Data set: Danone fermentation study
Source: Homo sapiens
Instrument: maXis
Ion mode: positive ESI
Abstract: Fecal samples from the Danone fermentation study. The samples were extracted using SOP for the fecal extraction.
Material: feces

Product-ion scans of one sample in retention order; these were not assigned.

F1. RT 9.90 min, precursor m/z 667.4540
m/z            Abundance (%)
-----------------------------
667.4568       100
325.2202       10
665.4722       10
117.0909       9
325.1937       9
385.2338       9
387.2424       8
389.2629       7
665.5587       7
664.4588       7
244.1665       6
364.2474       6
365.1356       6
81.0295        6
437.2700       5
215.1471       5
621.3861       5
99.0779        5
305.8672       5
665.1239       5
447.2904       5
331.2337       5

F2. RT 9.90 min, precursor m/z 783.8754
m/z            Abundance (%)
-----------------------------
783.8731       100
782.2156       24
781.8918       11
781.5723       9
87.0448        7
679.4675       7
737.4957       6
496.3231       6
233.1719       5
621.4207       5
467.3092       5
255.2294       5
342.2186       5
779.5379       5
554.3724       5
175.1312       5
363.9113       4
780.5273       4
305.8755       4
496.8299       4
699.4767       4
505.3486       4

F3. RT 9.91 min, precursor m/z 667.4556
m/z            Abundance (%)
-----------------------------
667.4565       100
325.1992       12
186.1232       9
99.0809        8
117.0893       7
365.1305       7
665.4621       7
665.1290       6
247.8268       5
665.7983       5
244.1684       5
157.1185       4
389.2509       4
215.1423       4
621.4217       4
496.3353       4
664.4639       4
175.1331       4
329.1849       4
305.8702       3
101.0743       3
438.2792       3

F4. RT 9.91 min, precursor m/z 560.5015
m/z            Abundance (%)
-----------------------------
560.5066       100
457.2742       6
515.3258       5
558.4718       4
139.0784       3
557.3578       3
291.2028       3
325.1937       2
426.3139       2
411.3666       2
516.3452       2
557.9579       2
264.2488       2
165.0860       2
175.1308       2
204.0305       2
276.2177       2
475.2754       2
275.1624       2
539.5264       2
277.2107       2
249.1381       2

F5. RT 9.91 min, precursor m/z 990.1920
m/z            Abundance (%)
-----------------------------
990.1899       100
988.6842       62
987.7088       18
987.2120       15
986.6998       10
853.5778       5
563.3721       5
988.2100       5
505.3399       4
795.5555       4
986.1989       4
737.5055       4
677.4507       4
679.4667       3
175.1347       3
961.1586       3
331.2142       3
986.5349       2
619.4105       2
621.4233       2
87.0446        2
561.3544       2

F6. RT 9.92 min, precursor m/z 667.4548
m/z            Abundance (%)
-----------------------------
667.4546       100
117.0904       7
365.1312       5
186.1248       5
325.1988       5
244.1657       5
81.0306        4
87.0435        4
665.7975       4
267.1793       4
99.0814        4
389.2535       4
467.3147       4
563.3751       3
447.2887       3
505.3361       3
665.4635       3
665.5344       3
233.1722       3
664.4540       3
438.2968       3
306.2052       3

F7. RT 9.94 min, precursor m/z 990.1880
m/z            Abundance (%)
-----------------------------
990.1871       100
988.6787       31
987.7079       16
987.2069       12
988.2158       11
986.2062       7
986.7007       6
737.4970       4
621.4192       3
505.3344       3
447.2977       2
911.6273       2
854.5900       2
563.3724       2
987.6177       2
622.4331       2
795.5400       2
117.0898       2
175.1354       2
87.0454        1
233.1714       1
853.5679       1

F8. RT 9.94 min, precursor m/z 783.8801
m/z            Abundance (%)
-----------------------------
783.8748       100
782.2238       21
781.6025       12
781.8839       11
117.0904       6
255.2325       6
780.5721       5
679.4584       5
447.2957       5
87.0435        4
445.2356       4
305.8692       4
496.3324       4
175.1294       4
776.5488       4
737.4993       4
467.3135       4
621.4133       4
497.3283       3
782.0371       3
115.0762       3
100.0825       3

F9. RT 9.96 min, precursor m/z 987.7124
m/z            Abundance (%)
-----------------------------
987.7128       100
621.4181       26
679.4621       22
737.5043       21
986.1962       18
87.0443        17
795.5490       17
853.5767       15
99.0791        15
563.3752       14
505.3324       13
984.7413       12
970.6658       11
389.2520       10
233.1735       10
985.7209       10
911.6303       10
985.2350       10
447.2888       10
984.7756       10
186.1273       9
448.3063       9

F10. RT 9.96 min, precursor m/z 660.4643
m/z            Abundance (%)
-----------------------------
657.4385       100
658.1132       99
657.7769       99
447.2909       50
621.4200       47
658.4416       39
117.0921       38
496.3240       36
563.3721       32
247.8304       31
438.2861       29
657.5375       28
389.2514       26
186.1237       25
81.0306        23
115.0763       23
99.0794        23
505.3263       22
233.1742       21
380.2460       20
87.0449        20
467.3029       18

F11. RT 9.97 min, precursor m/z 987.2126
m/z            Abundance (%)
-----------------------------
987.2073       100
621.4174       40
737.5027       39
738.5007       29
505.3423       27
679.4642       27
447.2910       24
389.2524       24
117.0896       21
175.1321       20
563.3810       20
795.5482       20
115.0742       20
911.6356       19
87.0437        18
853.5857       18
984.7375       16
970.6779       15
854.5822       15
445.2761       14
680.4623       14
233.1727       14

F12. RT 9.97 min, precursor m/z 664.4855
m/z            Abundance (%)
-----------------------------
447.2929       100
117.0907       81
505.3348       76
247.8294       72
389.2519       72
175.1327       67
621.4196       65
99.0797        52
563.3785       51
331.2126       51
215.1450       50
267.1792       48
81.0317        47
438.2875       45
233.1698       43
467.3056       42
302.2101       42
409.2690       42
87.0431        36
101.0976       36
365.1395       36
244.1679       36

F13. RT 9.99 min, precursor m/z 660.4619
m/z            Abundance (%)
-----------------------------
657.4423       100
658.1164       82
117.0903       81
409.2661       80
657.7736       77
447.2941       74
81.0319        54
267.1775       53
305.8727       51
380.2487       51
658.4432       51
215.1477       50
175.1346       45
621.4114       44
657.5004       44
505.3362       43
496.3289       43
525.3521       40
247.8322       39
99.0801        39
87.0425        38
438.2873       35

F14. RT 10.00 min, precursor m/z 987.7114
m/z            Abundance (%)
-----------------------------
987.7141       100
986.1906       23
985.2372       19
679.4611       18
795.5498       14
563.3779       14
737.5071       13
621.4189       12
911.6302       11
984.7355       10
853.5886       10
117.0902       10
447.2915       9
796.5473       9
505.3472       8
175.1345       7
738.5038       7
985.7286       7
389.2468       7
854.5832       7
978.7087       6
233.1751       6

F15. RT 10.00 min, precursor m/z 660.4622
m/z            Abundance (%)
-----------------------------
657.4473       100
117.0905       90
389.2473       82
467.3076       73
657.7709       72
447.2946       71
658.1141       71
438.2877       69
244.1647       67
505.3308       64
99.0808        61
525.3469       58
248.1635       57
563.3846       51
115.0738       45
621.4099       44
186.1228       43
302.2068       43
267.1791       42
233.1736       42
81.0314        41
380.2447       41

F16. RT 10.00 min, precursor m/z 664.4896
m/z            Abundance (%)
-----------------------------
505.3313       100
447.2954       94
621.4135       90
563.3754       78
438.2874       76
389.2521       69
175.1327       63
117.0905       62
267.1766       59
247.8288       57
81.0310        55
99.0795        55
305.8726       51
325.2168       50
186.1249       49
233.1742       46
467.8110       45
496.3279       45
622.4180       40
448.2993       38
409.2744       37
302.2021       37

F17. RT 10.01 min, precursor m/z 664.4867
m/z            Abundance (%)
-----------------------------
117.0911       100
447.2935       80
186.1246       72
505.3310       71
563.3755       71
438.2878       69
267.1765       67
389.2505       62
621.4137       61
409.2645       59
247.8316       58
175.1306       56
233.1778       54
305.8703       54
99.0799        53
244.1667       52
157.1221       45
380.2428       44
467.3044       43
496.3304       42
525.3533       42
215.1479       40

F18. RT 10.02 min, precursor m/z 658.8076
m/z            Abundance (%)
-----------------------------
186.1244       100
389.2477       84
267.1770       82
247.8313       80
101.0956       69
505.3379       65
467.3111       65
409.2632       63
99.0811        61
438.2863       58
117.0893       57
447.2941       57
467.8162       57
496.8365       57
305.8734       55
244.1637       55
81.0320        54
554.3773       53
380.2499       51
409.7668       50
302.2081       48
175.1349       46

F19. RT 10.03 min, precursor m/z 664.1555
m/z            Abundance (%)
-----------------------------
621.4179       100
563.3782       87
247.8298       77
389.2543       77
505.3343       74
467.3094       72
409.2690       70
447.2947       69
117.0904       66
99.0805        66
325.2181       60
267.1800       58
438.2847       57
305.8727       55
175.1320       51
331.2108       46
496.3323       46
438.7907       43
215.1454       41
81.0314        41
233.1749       38
409.7740       37

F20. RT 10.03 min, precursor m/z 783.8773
m/z            Abundance (%)
-----------------------------
783.8782       100
782.2297       19
781.8875       15
781.5964       7
737.4993       5
87.0428        5
554.3823       4
667.4629       4
679.4634       4
99.0800        4
781.5651       4
505.3327       4
525.3459       4
496.3228       4
363.9343       4
780.5809       4
781.5073       4
621.4131       3
776.2015       3
255.2280       3
273.1844       3
389.2479       3

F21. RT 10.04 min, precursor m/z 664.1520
m/z            Abundance (%)
-----------------------------
447.2936       100
305.8717       83
621.4162       81
117.0900       75
438.2889       71
389.2505       71
505.3357       71
186.1247       60
325.2200       54
380.2477       53
563.3740       53
467.3121       53
409.2713       51
247.8285       49
215.1441       46
267.1776       45
331.2111       44
175.1316       42
467.8134       41
496.3324       39
81.0300        38
525.3574       37

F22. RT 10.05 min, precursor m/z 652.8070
m/z            Abundance (%)
-----------------------------
337.1064       100
338.1076       15
117.0908       12
215.1471       4
87.0447        4
447.2908       4
175.1324       4
137.1079       4
81.0304        3
99.0812        3
108.0848       3
621.4147       3
505.3376       3
302.2104       2
339.1069       2
255.1551       2
563.3861       2
157.1056       2
564.3828       2
650.4374       2

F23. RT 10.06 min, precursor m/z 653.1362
m/z            Abundance (%)
-----------------------------
337.1046       100
338.1087       23
108.0846       10
117.0919       7
137.1055       5
99.0802        5
215.1467       5
87.0455        5
233.1706       4
175.1320       4
195.8014       4
621.4238       3
447.2873       3
206.1379       3
389.2449       3
649.4543       3
317.1770       3
298.8849       2
651.5228       2
193.1482       2
291.2140       2
81.0285        2

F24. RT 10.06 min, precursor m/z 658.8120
m/z            Abundance (%)
-----------------------------
267.1755       100
247.8276       92
447.2940       89
117.0917       84
505.3306       78
186.1243       78
467.3054       72
438.2850       71
409.2703       67
81.0319        61
273.1880       60
380.2469       55
99.0798        52
351.2249       52
233.1754       48
496.3312       48
305.8701       48
175.1322       47
389.2559       44
467.8080       43
525.3510       41
115.0761       40

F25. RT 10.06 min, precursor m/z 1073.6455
m/z            Abundance (%)
-----------------------------
989.6901       100
990.1877       96
990.6898       45
989.1655       28
991.1949       28
988.6667       22
991.6928       10
990.1032       6
1069.7136      5
990.5946       4
989.4279       3
989.5123       3
990.0358       3
667.7902       3
117.0920       3
667.4467       3
1071.7230      3
1069.2496      3
989.3345       3
991.2714       3
1071.8558      2
990.4496       2

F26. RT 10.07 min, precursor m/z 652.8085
m/z            Abundance (%)
-----------------------------
337.1060       100
338.1069       12
117.0910       10
215.1506       6
137.1049       5
175.1331       5
166.1293       5
233.1737       4
99.0805        4
505.3319       4
101.0969       3
563.3734       3
339.1088       3
115.0727       3
157.1157       3
108.0851       3
447.2884       2
649.4019       2
87.0434        2
331.2203       2
389.2453       2
621.4207       2

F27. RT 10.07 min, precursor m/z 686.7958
m/z            Abundance (%)
-----------------------------
686.7985       100
668.1257       88
667.4557       83
667.7841       73
683.5063       35
684.5298       25
403.2437       24
684.4719       22
668.7928       18
385.2260       18
365.1322       16
87.0429        15
563.3764       14
684.8105       13
685.1622       13
668.2435       13
685.2443       13
186.1268       12
361.1885       12
337.3201       12
643.4235       12
271.1577       11

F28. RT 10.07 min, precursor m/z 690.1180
m/z            Abundance (%)
-----------------------------
667.4571       100
667.7894       84
686.4470       56
668.1318       50
687.5206       45
686.8040       43
687.1404       40
668.4680       25
687.4795       22
688.5167       17
403.2411       13
101.0717       12
389.2336       10
666.7748       10
447.2994       10
142.9352       9
687.8060       9
227.1729       8
679.4425       8
405.2571       8
686.7230       8
121.0657       7

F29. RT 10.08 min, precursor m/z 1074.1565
m/z            Abundance (%)
-----------------------------
990.1909       100
989.6893       99
990.6939       80
991.1952       22
988.6640       14
989.1624       13
991.7058       7
989.2807       5
1069.6886      4
1070.1332      4
990.0529       4
989.0511       4
354.2079       4
1071.1073      4
976.5016       3
737.5782       3
1071.7880      3
991.0209       3
963.4647       2
990.4742       2
991.6154       2
992.0889       2

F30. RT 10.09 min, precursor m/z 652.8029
m/z            Abundance (%)
-----------------------------
337.1038       100
338.1088       22
175.1335       9
117.0904       6
166.1265       5
108.0859       5
233.1769       5
291.2185       5
244.1713       4
101.0940       4
99.0796        3
447.2928       3
81.0314        3
273.1979       3
215.1507       3
337.0389       3
339.1132       3
563.3834       3
621.4153       3
649.4525       2
195.1490       2
195.8021       2
